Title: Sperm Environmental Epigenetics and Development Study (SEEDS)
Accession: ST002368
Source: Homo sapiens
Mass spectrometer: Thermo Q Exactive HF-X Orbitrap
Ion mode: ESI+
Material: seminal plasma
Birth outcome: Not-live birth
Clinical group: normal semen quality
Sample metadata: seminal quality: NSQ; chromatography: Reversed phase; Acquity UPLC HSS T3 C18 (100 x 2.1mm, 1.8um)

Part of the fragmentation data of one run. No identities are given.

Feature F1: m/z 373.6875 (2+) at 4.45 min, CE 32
(72.081,100)|(532.273,25)|(187.108,19)|(647.300,19)|(215.103,13)|(55.055,8)|(169.097,8)|(239.150,6)|(433.204,5)|(533.275,5)
(70.065,4)|(373.688,4)|(115.087,4)|(416.177,4)|(648.300,4)|(241.131,3)|(259.092,3)|(112.087,3)|(73.085,3)|(403.229,2)
(256.177,2)

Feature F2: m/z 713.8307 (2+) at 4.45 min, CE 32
(713.834,100)|(563.285,16)|(620.798,10)|(563.787,6)|(621.299,4)|(704.828,4)|(519.769,4)|(576.307,4)|(129.102,3)|(670.315,3)
(110.071,3)|(705.316,3)|(612.279,2)|(550.264,2)|(324.082,2)|(577.283,2)|(670.815,2)|(851.357,2)|(661.311,2)|(611.799,2)
(101.071,1)|(554.283,1)|(554.782,1)|(696.320,1)|(252.098,1)|(159.077,1)|(478.273,1)|(435.237,1)|(451.231,1)|(661.802,1)
(520.275,1)|(141.066,1)|(964.513,1)|(112.088,1)|(324.164,1)|(178.441,1)

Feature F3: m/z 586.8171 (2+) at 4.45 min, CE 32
(559.801,100)|(544.796,76)|(577.814,75)|(129.102,72)|(517.791,59)|(550.798,51)|(578.310,42)|(560.303,42)|(586.808,34)|(545.296,34)
(84.081,29)|(518.294,27)|(551.298,27)|(116.070,25)|(568.811,24)|(538.797,23)|(552.297,22)|(505.791,22)|(569.306,18)|(442.276,18)
(552.797,16)|(110.073,13)|(84.044,13)|(86.097,11)|(506.291,11)|(539.298,11)|(529.792,10)|(240.135,9)|(112.087,9)|(197.103,8)
(560.802,8)|(97.028,8)|(771.441,7)|(187.145,7)|(101.072,7)|(443.279,6)

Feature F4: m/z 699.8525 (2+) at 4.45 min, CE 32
(699.851,100)|(186.124,20)|(110.071,13)|(214.118,7)|(690.843,6)|(691.341,6)|(129.103,5)|(486.255,5)|(169.097,5)|(141.102,4)
(321.177,4)|(234.144,3)|(941.472,3)|(971.478,3)|(127.086,3)|(130.087,3)|(147.113,3)|(1185.612,2)|(239.151,2)|(1086.498,2)
(583.282,2)|(514.265,2)|(593.295,2)|(458.237,2)|(691.840,1)|(1078.516,1)|(225.099,1)|(187.105,1)|(215.104,1)|(682.333,1)
(428.212,1)|(1050.552,1)|(913.465,1)|(972.499,1)|(942.470,1)|(269.124,1)

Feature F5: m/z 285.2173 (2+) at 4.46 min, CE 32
(84.081,100)|(285.219,82)|(129.103,74)|(112.112,60)|(276.212,35)|(277.177,29)|(287.010,24)|(276.706,23)|(267.203,23)|(267.701,23)
(258.694,23)|(58.065,22)|(81.070,20)|(98.097,20)|(244.697,19)|(442.282,17)|(129.138,16)|(269.222,16)|(187.144,15)|(268.982,13)
(99.080,11)|(262.217,11)|(205.161,11)|(70.066,10)|(72.081,10)|(226.167,9)|(158.082,9)|(159.209,8)|(60.044,7)

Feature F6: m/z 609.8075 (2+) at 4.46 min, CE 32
(609.809,100)|(129.103,12)|(691.339,10)|(101.071,8)|(576.312,8)|(552.292,7)|(601.298,7)|(819.435,7)|(477.243,5)|(240.135,4)
(110.071,4)|(239.151,4)|(355.164,4)|(244.130,4)|(272.125,4)|(226.119,4)|(600.801,4)|(465.244,3)|(465.740,3)|(552.798,3)
(601.798,3)|(947.491,3)|(173.055,3)|(820.432,2)|(216.099,2)|(187.108,2)|(692.358,2)|(227.104,2)|(390.209,2)|(145.061,2)
(557.295,2)|(489.276,2)|(577.314,2)|(474.251,2)|(245.127,2)|(410.222,1)

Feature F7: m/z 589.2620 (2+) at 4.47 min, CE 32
(110.072,100)|(237.126,31)|(136.076,31)|(209.139,15)|(84.045,14)|(575.753,9)|(576.003,9)|(402.177,8)|(568.504,8)|(164.119,8)
(182.081,8)|(101.071,7)|(129.102,7)|(576.250,6)|(571.496,6)|(585.007,6)|(192.102,6)|(571.751,6)|(165.055,6)|(665.637,5)
(505.468,5)|(301.124,5)|(253.092,5)|(84.081,5)|(111.075,5)|(568.249,5)|(83.061,5)|(509.723,4)|(502.722,4)|(585.261,4)
(679.641,4)|(565.500,4)|(565.755,4)|(238.127,4)|(568.758,4)|(502.470,4)

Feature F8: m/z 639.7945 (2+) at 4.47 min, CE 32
(355.160,100)|(639.796,82)|(193.082,78)|(101.071,69)|(129.102,55)|(216.098,52)|(106.050,46)|(175.072,36)|(754.343,34)|(853.407,30)
(337.150,30)|(383.157,29)|(181.061,29)|(303.129,26)|(105.066,25)|(199.070,24)|(578.268,23)|(578.762,22)|(240.135,20)|(621.783,20)
(630.790,19)|(227.066,18)|(871.410,18)|(284.088,18)|(587.267,17)|(198.087,17)|(631.283,17)|(511.216,17)|(622.278,16)|(239.150,16)
(268.093,15)|(226.119,15)|(102.055,15)|(286.103,14)|(356.163,14)|(543.755,14)

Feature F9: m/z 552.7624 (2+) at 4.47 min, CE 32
(147.077,100)|(234.108,72)|(130.050,67)|(355.161,61)|(84.044,53)|(129.102,46)|(101.071,28)|(397.277,28)|(217.082,26)|(84.081,23)
(853.410,22)|(383.155,22)|(102.055,21)|(576.298,19)|(704.351,19)|(337.150,19)|(754.337,17)|(181.061,16)|(240.135,15)|(199.072,14)
(239.152,14)|(226.122,13)|(284.089,11)|(940.427,11)|(110.072,11)|(272.126,9)|(356.167,9)|(216.099,9)|(400.182,9)|(871.413,8)
(244.131,8)|(396.276,7)|(854.404,7)|(687.335,7)|(511.216,7)|(372.188,7)

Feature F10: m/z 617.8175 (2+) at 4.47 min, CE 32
(147.077,100)|(130.050,53)|(617.818,23)|(362.167,20)|(129.102,19)|(218.114,17)|(86.096,14)|(1088.558,9)|(101.071,9)|(275.135,8)
(873.470,7)|(145.061,6)|(201.087,6)|(110.071,6)|(129.068,5)|(608.818,5)|(609.315,5)|(201.125,5)|(1089.544,4)|(216.139,4)
(586.317,4)|(687.367,4)|(102.055,4)|(960.505,4)|(148.080,4)|(216.093,4)|(173.128,4)|(548.272,3)|(458.263,3)|(461.235,3)
(1017.527,3)|(855.452,3)|(874.467,3)|(159.113,3)|(1070.535,3)|(440.247,3)

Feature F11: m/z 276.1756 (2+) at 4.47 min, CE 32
(253.173,100)|(276.177,94)|(244.168,73)|(235.162,29)|(253.675,27)|(244.667,27)|(110.071,22)|(267.169,20)|(235.660,11)|(226.156,7)
(267.670,6)|(378.263,6)|(396.272,5)|(245.167,5)|(85.028,4)|(262.059,4)|(360.258,3)|(212.161,3)|(83.060,3)|(226.656,3)
(84.081,3)|(109.063,3)|(254.182,2)

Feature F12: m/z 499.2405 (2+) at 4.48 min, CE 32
(70.065,100)|(560.921,81)|(86.097,77)|(72.081,61)|(110.071,58)|(561.249,56)|(129.102,30)|(187.144,27)|(173.129,26)|(561.577,25)
(84.045,23)|(201.123,23)|(84.081,23)|(183.112,18)|(128.107,14)|(157.097,14)|(792.333,13)|(101.071,13)|(296.197,11)|(539.584,10)
(195.086,10)|(555.573,10)|(166.054,10)|(792.842,9)|(598.944,9)|(840.878,8)|(598.615,8)|(185.093,8)|(105.065,7)|(130.049,7)
(420.939,7)|(216.099,6)|(841.367,6)|(102.055,6)|(69.070,6)|(167.091,6)

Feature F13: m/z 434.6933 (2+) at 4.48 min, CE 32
(110.072,100)|(412.700,100)|(156.077,44)|(413.201,34)|(227.139,17)|(412.218,13)|(98.097,13)|(84.045,12)|(70.065,12)|(335.169,11)
(129.102,11)|(173.129,9)|(136.088,9)|(102.055,8)|(669.324,7)|(72.081,7)|(84.081,7)|(86.097,7)|(112.087,7)|(147.077,6)
(128.071,6)|(403.693,6)|(201.123,6)|(95.061,6)|(641.324,6)|(209.129,6)|(241.131,5)|(130.050,5)|(404.202,5)|(482.753,5)
(267.111,4)|(540.274,4)|(221.103,4)|(181.135,4)|(398.707,4)|(367.861,4)

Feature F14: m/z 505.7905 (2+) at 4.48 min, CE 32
(505.791,100)|(129.102,28)|(84.081,11)|(116.071,8)|(442.277,7)|(386.226,4)|(771.443,4)|(240.134,3)|(434.261,3)|(448.261,3)
(70.065,3)|(222.123,3)|(570.379,3)|(391.714,3)|(197.104,2)|(457.264,2)|(497.285,2)|(214.125,2)|(141.102,2)|(496.793,2)
(772.437,2)|(714.418,2)|(657.394,2)|(386.731,1)|(279.144,1)|(139.089,1)|(86.097,1)|(543.295,1)|(216.134,1)|(569.315,1)
(198.125,1)|(448.767,1)|(443.282,1)|(112.087,1)|(126.438,1)|(457.763,1)

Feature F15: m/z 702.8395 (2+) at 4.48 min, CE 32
(702.843,100)|(110.071,28)|(965.507,10)|(552.296,9)|(609.814,8)|(964.497,8)|(129.103,8)|(691.338,7)|(947.492,5)|(477.241,5)
(819.429,5)|(552.796,5)|(576.307,5)|(610.303,4)|(159.077,4)|(439.231,3)|(141.066,3)|(411.236,3)|(101.070,3)|(694.337,2)
(693.835,2)|(966.519,2)|(239.152,2)|(337.155,2)|(226.120,2)|(355.164,2)|(240.135,2)|(416.266,2)|(145.061,2)|(187.107,2)
(948.471,2)|(111.076,2)|(244.131,2)|(166.099,2)|(372.200,2)|(112.087,2)

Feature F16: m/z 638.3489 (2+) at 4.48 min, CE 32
(638.348,100)|(110.072,37)|(129.102,35)|(216.098,14)|(105.066,13)|(186.125,9)|(234.111,7)|(209.141,7)|(147.077,6)|(629.346,6)
(130.050,6)|(629.837,6)|(565.314,5)|(419.231,5)|(237.135,5)|(199.072,4)|(786.444,4)|(164.034,4)|(317.149,4)|(1042.610,3)
(490.272,3)|(556.307,3)|(253.093,3)|(240.136,3)|(111.072,3)|(136.075,3)|(156.079,3)|(837.884,2)|(178.062,2)

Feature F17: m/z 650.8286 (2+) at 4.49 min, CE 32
(650.828,100)|(434.188,35)|(129.102,26)|(867.470,23)|(185.092,9)|(240.134,8)|(868.474,8)|(157.098,8)|(598.309,7)|(641.823,7)
(193.082,7)|(145.061,6)|(232.093,6)|(329.147,6)|(186.086,6)|(642.322,6)|(754.387,6)|(569.306,5)|(224.103,5)|(175.071,5)
(825.447,5)|(106.050,5)|(110.072,5)|(416.176,5)|(274.093,5)|(214.081,5)|(435.191,4)|(547.273,4)|(242.113,4)|(201.125,4)
(618.331,4)|(222.124,4)|(157.062,3)|(167.082,3)|(126.055,3)|(632.813,3)

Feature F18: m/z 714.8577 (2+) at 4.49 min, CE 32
(714.861,100)|(562.247,21)|(147.077,18)|(867.471,15)|(129.102,13)|(130.050,13)|(234.109,12)|(754.379,6)|(868.478,5)|(705.855,5)
(217.082,5)|(706.348,4)|(569.303,4)|(240.136,4)|(563.252,4)|(157.098,3)|(675.328,3)|(224.102,3)|(185.092,3)|(641.815,3)
(199.071,3)|(186.089,3)|(242.112,2)|(110.072,2)|(216.096,2)|(696.851,2)|(311.135,2)|(329.148,2)|(167.082,2)|(170.046,2)
(465.203,2)|(222.124,2)|(1195.597,2)|(839.471,2)|(360.157,2)|(279.148,2)

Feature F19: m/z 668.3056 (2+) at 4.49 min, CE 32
(193.082,100)|(668.309,89)|(159.077,88)|(187.071,80)|(129.102,68)|(141.066,61)|(101.071,57)|(216.098,57)|(928.443,49)|(106.050,43)
(615.785,43)|(175.072,37)|(303.130,33)|(102.055,32)|(1143.532,31)|(355.163,30)|(659.300,30)|(430.196,29)|(572.263,29)|(1015.473,28)
(240.135,27)|(659.796,26)|(239.151,26)|(829.379,25)|(878.430,25)|(105.066,24)|(226.119,23)|(558.277,22)|(272.124,22)|(750.363,21)
(616.278,21)|(412.184,21)|(302.096,20)|(124.040,19)|(187.108,19)|(650.293,19)

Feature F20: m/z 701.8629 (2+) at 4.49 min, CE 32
(701.868,100)|(110.072,83)|(964.496,32)|(686.315,10)|(695.334,10)|(439.233,8)|(965.505,7)|(411.242,6)|(416.264,6)|(129.102,5)
(695.012,5)|(680.657,4)|(111.074,4)|(796.407,4)|(867.449,3)|(680.330,3)|(947.470,3)|(551.284,3)|(652.309,3)|(686.693,3)
(483.245,3)|(147.078,3)|(306.151,2)|(189.086,2)|(443.171,2)|(101.071,2)

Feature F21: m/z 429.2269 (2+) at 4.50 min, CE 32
(429.230,100)|(86.097,33)|(70.065,31)|(129.102,28)|(84.081,22)|(84.044,22)|(110.071,16)|(372.681,14)|(181.061,9)|(132.103,6)
(373.188,6)|(420.710,6)|(60.045,5)|(316.196,5)|(216.097,5)|(88.040,5)|(70.029,5)|(87.054,5)|(74.060,4)|(112.088,4)
(102.055,4)|(420.224,4)|(406.227,4)|(517.341,4)|(386.252,4)|(199.072,3)|(372.593,3)|(129.065,3)|(139.051,3)|(147.112,3)
(71.069,3)|(101.072,2)|(414.202,2)|(216.136,2)|(285.191,2)|(231.120,2)

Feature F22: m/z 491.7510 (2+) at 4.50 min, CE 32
(491.752,100)|(72.081,69)|(110.071,39)|(171.149,35)|(156.077,35)|(129.103,21)|(70.065,21)|(187.144,18)|(784.368,18)|(84.081,16)
(335.167,15)|(86.096,14)|(669.331,10)|(532.271,10)|(442.220,9)|(199.144,8)|(187.108,8)|(84.044,7)|(785.349,6)|(239.149,6)
(392.686,5)|(101.072,5)|(647.290,5)|(112.087,5)|(584.268,5)|(111.076,4)|(267.107,4)|(274.042,4)|(827.418,4)|(514.263,4)
(215.100,4)|(583.919,4)|(241.132,4)|(314.165,3)|(172.151,3)|(648.315,3)

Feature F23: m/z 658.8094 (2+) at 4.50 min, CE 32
(110.071,100)|(129.102,48)|(136.076,26)|(643.283,21)|(606.289,18)|(653.324,16)|(653.653,12)|(606.789,11)|(597.286,10)|(610.306,9)
(195.085,9)|(970.389,9)|(167.092,8)|(882.450,8)|(753.407,8)|(650.297,8)|(649.790,7)|(225.099,7)|(130.050,7)|(570.235,6)
(625.347,6)|(571.268,6)|(644.277,6)|(473.236,6)|(756.369,6)|(652.996,6)|(726.330,6)|(956.482,6)|(598.237,5)|(549.764,5)
(219.133,5)|(147.077,5)|(497.261,5)|(611.799,5)|(684.673,5)|(938.476,5)

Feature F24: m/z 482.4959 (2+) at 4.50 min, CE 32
(187.144,100)|(70.065,65)|(571.283,35)|(129.102,34)|(86.096,33)|(571.612,27)|(110.071,24)|(101.071,21)|(84.081,18)|(428.711,18)
(571.942,14)|(215.139,13)|(428.963,13)|(84.045,12)|(536.268,10)|(157.098,9)|(105.066,9)|(188.147,8)|(429.213,8)|(216.098,8)
(142.123,8)|(536.596,7)|(74.060,6)|(143.118,5)|(185.092,5)|(244.130,5)|(565.613,5)|(226.121,5)|(572.273,4)|(225.097,4)
(565.285,4)|(530.271,4)|(347.224,3)|(219.134,3)|(102.055,3)|(198.124,3)

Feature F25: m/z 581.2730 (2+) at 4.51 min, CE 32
(147.077,100)|(234.108,87)|(130.050,60)|(581.270,54)|(159.077,53)|(84.045,51)|(141.066,42)|(187.073,38)|(110.071,38)|(129.102,36)
(928.439,28)|(84.081,26)|(102.055,24)|(488.238,24)|(704.357,24)|(101.071,21)|(576.307,20)|(217.083,20)|(975.481,18)|(244.131,16)
(226.120,16)|(199.072,15)|(240.134,15)|(1015.459,15)|(136.076,14)|(572.269,14)|(742.362,14)|(829.374,13)|(355.159,12)|(145.061,12)
(272.126,12)|(237.126,11)|(124.039,11)|(239.151,11)|(216.097,10)|(1016.465,9)

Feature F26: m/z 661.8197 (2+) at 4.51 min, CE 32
(661.820,100)|(129.102,13)|(754.339,7)|(456.170,6)|(652.816,3)|(861.452,3)|(653.306,3)|(569.275,2)|(222.124,2)|(882.434,2)
(240.133,2)|(1083.489,2)|(755.348,2)|(272.087,1)|(609.289,1)|(434.192,1)|(867.470,1)|(185.094,1)|(359.119,1)|(862.472,1)
(618.300,1)|(279.146,1)|(667.302,1)|(609.800,1)|(622.320,1)|(141.102,1)|(369.142,1)|(354.179,1)|(542.765,1)|(889.446,1)
(969.472,1)|(542.257,1)|(748.382,1)|(423.195,1)|(580.276,1)|(736.340,1)

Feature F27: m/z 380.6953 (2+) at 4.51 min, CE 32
(72.081,100)|(129.102,58)|(88.039,22)|(226.118,20)|(240.134,20)|(239.149,16)|(84.081,15)|(489.267,15)|(472.242,14)|(173.056,14)
(145.061,13)|(471.256,11)|(272.124,11)|(118.086,11)|(361.206,9)|(244.129,9)|(127.051,9)|(355.164,8)|(363.535,7)|(101.070,7)
(222.125,6)|(372.188,6)|(55.055,6)|(209.093,6)|(84.045,5)|(85.040,5)|(294.671,5)|(139.087,4)|(157.097,4)|(233.116,4)
(257.161,3)|(643.306,3)|(83.060,3)|(490.264,3)|(373.178,3)|(70.029,3)

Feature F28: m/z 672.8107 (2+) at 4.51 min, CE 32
(672.811,100)|(629.295,9)|(663.800,6)|(629.793,4)|(664.299,3)|(641.811,3)|(110.071,2)|(1322.624,2)|(861.462,2)|(654.779,1)
(657.812,1)|(129.102,1)|(585.780,1)|(620.297,1)|(642.318,1)|(679.852,1)|(680.355,1)|(274.092,1)|(606.308,1)|(655.287,1)
(168.185,1)|(748.371,1)|(126.055,1)|(781.392,1)|(1323.631,1)|(824.952,1)|(862.458,1)|(611.284,1)|(186.077,1)|(664.801,1)
(606.791,1)|(825.450,1)|(645.776,1)|(665.327,1)|(658.313,1)|(1235.607,1)

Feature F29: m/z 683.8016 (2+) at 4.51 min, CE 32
(683.802,100)|(668.797,15)|(669.296,8)|(653.793,8)|(674.797,5)|(659.789,4)|(654.289,4)|(638.785,4)|(675.307,3)|(150.014,3)
(644.787,3)|(660.291,3)|(639.290,2)|(645.280,2)|(120.003,1)|(640.291,1)|(110.071,1)|(629.782,1)|(170.934,1)|(623.780,1)
(405.184,1)|(630.277,1)|(665.793,1)|(607.789,1)|(601.268,1)|(170.969,1)|(591.285,1)|(650.790,1)|(666.294,1)|(171.062,1)
(616.271,1)|(654.802,1)|(1344.568,1)|(450.212,1)

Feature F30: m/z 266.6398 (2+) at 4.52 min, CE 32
(86.096,100)|(101.071,65)|(84.044,62)|(235.124,27)|(226.612,22)|(69.070,19)|(197.129,19)|(132.103,18)|(240.097,18)|(145.061,17)
(127.051,15)|(129.066,15)|(255.110,14)|(117.066,12)|(308.159,10)|(120.081,10)|(99.056,9)|(290.144,8)|(112.112,8)|(366.142,7)
(226.119,7)|(273.120,7)|(110.070,7)|(84.081,6)|(257.121,6)|(235.625,6)|(258.693,6)|(239.113,6)|(383.161,6)|(217.606,5)
(237.910,5)|(354.170,5)|(384.152,5)|(243.137,5)|(144.077,5)|(401.173,5)

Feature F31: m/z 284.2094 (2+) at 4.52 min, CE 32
(284.210,100)|(112.112,53)|(275.204,46)|(84.081,36)|(266.694,33)|(275.700,28)|(58.066,24)|(81.070,23)|(286.013,23)|(129.139,20)
(266.199,19)|(257.685,19)|(243.688,18)|(98.096,13)|(110.071,12)|(99.080,11)|(302.060,11)|(252.198,10)|(194.652,10)|(261.208,10)
(70.065,9)|(203.658,7)|(276.199,6)|(252.696,6)|(204.158,6)|(267.193,5)|(75.092,5)|(195.645,5)|(403.256,5)|(212.174,5)
(269.986,5)|(258.186,5)|(155.395,4)|(110.096,4)|(146.632,4)

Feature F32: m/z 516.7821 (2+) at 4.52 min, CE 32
(516.781,100)|(129.102,10)|(110.071,8)|(84.081,7)|(84.044,6)|(116.071,5)|(508.270,4)|(468.252,4)|(86.096,3)|(199.072,3)
(141.066,3)|(1010.572,3)|(72.081,2)|(101.071,2)|(507.771,2)|(187.072,2)|(102.054,2)|(468.761,2)|(159.077,2)|(494.905,2)
(195.080,2)|(402.704,2)|(495.236,1)|(1011.541,1)|(354.165,1)|(240.137,1)|(145.063,1)|(306.135,1)|(226.115,1)|(222.123,1)
(129.186,1)|(106.051,1)|(115.087,1)|(459.756,1)|(682.312,1)|(355.158,1)

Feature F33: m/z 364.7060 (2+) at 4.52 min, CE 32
(364.705,100)|(308.164,42)|(84.080,29)|(70.065,26)|(129.138,21)|(85.028,21)|(86.096,17)|(110.072,16)|(329.255,13)|(166.112,12)
(129.101,11)|(287.179,11)|(222.652,11)|(649.809,11)|(112.112,10)|(84.045,10)|(578.799,10)

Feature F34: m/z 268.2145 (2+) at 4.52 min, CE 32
(268.215,100)|(259.701,63)|(112.112,50)|(81.070,29)|(136.062,28)|(84.081,25)|(99.081,23)|(260.204,22)|(58.065,21)|(250.696,18)
(407.289,16)|(201.658,14)|(259.207,12)|(98.096,10)|(129.139,9)|(210.173,9)|(213.162,8)|(419.337,8)|(478.359,7)|(251.198,7)
(69.070,7)|(222.169,7)|(291.207,5)|(173.132,4)|(113.116,4)|(205.122,4)|(115.076,4)|(317.208,4)|(389.283,4)|(72.080,3)
(390.273,3)|(241.693,3)|(420.349,3)|(253.884,3)|(181.060,2)|(408.290,2)

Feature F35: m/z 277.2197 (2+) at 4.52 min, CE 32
(129.139,100)|(203.223,76)|(112.112,57)|(217.122,52)|(81.070,29)|(84.081,26)|(99.081,23)|(218.869,20)|(235.170,19)|(84.045,17)
(124.991,15)|(199.112,14)|(86.097,12)|(143.003,11)|(302.775,10)|(208.883,10)|(130.142,9)|(220.883,9)|(268.210,9)|(130.438,7)
(137.816,7)|(53.517,6)|(80.274,6)

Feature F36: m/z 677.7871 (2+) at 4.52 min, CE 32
(677.787,100)|(668.783,78)|(129.102,74)|(687.266,56)|(110.072,52)|(666.592,34)|(668.278,34)|(687.764,21)|(594.249,20)|(653.761,20)
(631.278,20)|(616.766,20)|(669.276,19)|(619.754,19)|(639.240,18)|(616.257,18)|(660.288,17)|(138.054,17)|(240.133,16)|(161.312,15)
(101.071,15)|(140.667,13)|(328.367,13)|(143.113,12)|(179.226,12)|(176.586,12)

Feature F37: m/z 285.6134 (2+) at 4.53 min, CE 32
(86.097,100)|(285.614,83)|(112.112,56)|(129.139,56)|(84.045,36)|(81.070,32)|(84.081,28)|(206.069,22)|(248.097,22)|(99.080,20)
(269.225,18)|(203.223,16)|(260.710,16)|(276.606,16)|(209.164,14)|(173.093,14)|(101.071,14)|(58.065,12)|(229.071,12)|(277.107,12)
(276.209,12)|(70.066,12)|(276.714,11)|(427.122,11)|(213.588,11)|(197.065,10)|(267.704,9)|(246.116,9)|(201.096,9)|(220.067,8)
(205.071,8)|(74.930,8)|(206.562,8)|(383.136,7)|(111.080,7)|(248.600,7)

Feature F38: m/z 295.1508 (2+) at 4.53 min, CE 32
(86.097,100)|(84.045,90)|(132.102,33)|(115.051,28)|(246.116,28)|(101.071,20)|(197.129,20)|(255.120,19)|(87.055,19)|(312.129,17)
(201.098,16)|(243.134,14)|(216.098,14)|(129.066,13)|(184.071,13)|(313.116,13)|(198.088,12)|(60.045,11)|(240.097,10)|(330.142,9)
(423.166,8)|(202.084,8)|(263.635,8)|(283.104,8)|(69.070,8)|(242.148,7)|(347.167,7)|(174.088,6)|(254.630,6)|(226.611,5)
(181.061,5)|(105.066,5)|(395.190,5)|(145.062,5)|(309.119,5)|(246.615,4)

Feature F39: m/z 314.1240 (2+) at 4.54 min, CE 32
(314.123,100)|(257.582,86)|(86.097,58)|(235.072,41)|(234.580,22)|(170.550,20)|(249.070,19)|(258.084,15)|(248.578,13)|(484.150,9)
(84.044,9)|(514.156,9)|(369.118,9)|(226.067,9)|(310.083,8)|(235.572,7)|(152.071,7)|(297.149,7)|(305.615,7)|(227.047,6)
(184.548,6)|(338.078,6)|(72.081,6)|(155.545,6)|(118.086,6)|(161.545,5)|(440.159,5)|(227.139,5)|(101.072,4)|(225.575,4)
(300.063,4)|(305.118,4)|(423.134,4)|(102.054,3)|(251.137,3)|(169.097,3)

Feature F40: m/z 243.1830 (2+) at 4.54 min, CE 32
(102.091,100)|(243.183,85)|(302.196,55)|(123.117,38)|(197.128,13)|(62.060,12)|(132.102,11)|(84.044,10)|(424.307,9)|(86.096,9)
(81.070,9)|(303.199,8)|(104.107,7)|(103.094,5)|(229.004,5)|(128.107,4)|(84.080,3)|(124.121,2)|(425.315,2)|(214.056,2)
(101.070,2)
